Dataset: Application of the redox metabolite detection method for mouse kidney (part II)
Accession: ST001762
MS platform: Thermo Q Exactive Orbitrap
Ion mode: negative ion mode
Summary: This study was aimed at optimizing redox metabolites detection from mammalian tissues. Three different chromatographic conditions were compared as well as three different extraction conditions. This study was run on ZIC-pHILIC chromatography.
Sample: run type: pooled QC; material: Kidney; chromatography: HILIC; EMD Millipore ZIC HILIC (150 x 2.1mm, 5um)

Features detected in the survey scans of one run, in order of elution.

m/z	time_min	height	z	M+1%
271.227	1.94	3.2e5	-	-
440.953	1.94	2.8e5	-	-
855.593	1.94	2.7e5	-	-
269.212	1.94	2.3e5	-	-
614.457	1.94	2.2e5	-	-
315.290	1.94	2.0e5	-	-
768.551	1.94	1.9e5	-	-
132.929	1.94	1.9e5	-	-
617.476	1.94	1.9e5	-	-
295.227	1.94	1.8e5	-	-
255.251	1.94	1.6e5	-	-
344.153	1.94	1.6e5	-	-
88.004	1.94	1.6e5	-	-
294.207	1.94	1.4e5	-	-
392.028	1.94	1.4e5	-	-
280.059	1.94	1.3e5	-	-
263.129	1.94	1.2e5	-	-
291.160	1.94	1.1e5	-	-
317.990	1.94	1.0e5	-	-
322.076	1.94	9.9e4	-	-
265.217	1.94	9.8e4	-	-
293.212	1.94	8.3e4	-	-
252.205	1.94	8.1e4	-	-
645.300	1.96	8.5e4	-	-
223.170	1.96	8.7e5	1	22
265.157	1.96	5.3e5	-	-
792.544	1.96	3.5e5	-	-
169.992	1.96	2.8e5	-	-
393.022	1.96	2.7e5	-	-
485.681	1.96	2.5e5	-	-
299.202	1.96	2.2e5	-	-
244.137	1.96	2.1e5	-	-
826.561	1.96	1.8e5	-	-
872.601	1.96	1.5e5	-	-
545.271	1.96	1.3e5	-	-
223.134	1.96	1.1e5	-	-
274.001	1.96	1.1e5	-	-
256.191	1.96	8.5e4	-	-
569.273	1.96	8.4e4	-	-
377.009	1.96	8.4e4	-	-
